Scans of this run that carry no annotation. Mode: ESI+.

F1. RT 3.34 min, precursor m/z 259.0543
    72.045;12
    100.076;34
    158.978;3
    187.010;2
    259.054;100

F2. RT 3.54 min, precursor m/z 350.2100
    139.084;2
    209.129;1
    350.205;100

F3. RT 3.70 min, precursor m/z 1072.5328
    222.085;43
    250.080;33
    350.144;60
    418.242;27
    424.186;72
    469.206;33
    483.258;100
    546.265;26
    552.243;42
    1072.535;52

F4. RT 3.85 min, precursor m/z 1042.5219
    222.085;89
    267.106;50
    335.206;49
    350.144;100
    418.243;45
    424.185;80
    453.247;66
    469.206;48
    552.243;78
    1042.523;70

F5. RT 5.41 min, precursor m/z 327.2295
    89.060;1
    95.016;4
    118.032;1
    186.222;1
    187.225;1
    286.216;1
    286.310;2
    310.310;1
    327.230;100

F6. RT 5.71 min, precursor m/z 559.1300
    142.939;9
    202.807;9
    283.933;9
    333.070;8
    400.927;9
    420.025;9
    450.932;8
    452.907;10
    527.261;8
    559.132;100

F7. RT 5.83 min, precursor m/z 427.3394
    112.015;1
    125.926;1
    178.192;1
    178.197;1
    269.335;1
    281.226;1
    315.181;1
    386.311;1
    422.793;1
    427.340;100

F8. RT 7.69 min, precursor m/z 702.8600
    90.977;64
    158.964;65
    226.952;100
    294.939;3
    362.927;8
    430.914;31
    498.901;4
    566.890;5

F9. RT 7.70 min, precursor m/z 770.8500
    90.977;53
    158.964;57
    226.952;100
    294.939;2
    362.927;12
    430.914;10
    498.902;12
    566.890;6
    634.877;3

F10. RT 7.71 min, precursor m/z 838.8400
    90.977;46
    158.964;61
    226.952;100
    294.939;4
    362.927;15
    430.914;8
    566.889;7
    702.864;2

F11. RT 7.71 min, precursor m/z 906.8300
    90.977;44
    158.964;55
    226.952;100
    294.939;4
    362.927;17
    430.914;7
    498.901;4
    566.889;2
    634.877;3
    702.864;2

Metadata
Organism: Methylobacter tundripaludum
Instrument: Q-Exactive
Preparation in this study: Q-Exactive LC-MS/MS with collision energy 15 or stepped; HPLC fractions of extract re-analysed.
This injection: method: stepped collision energy
Project: Methylobacter Natural Product Discovery
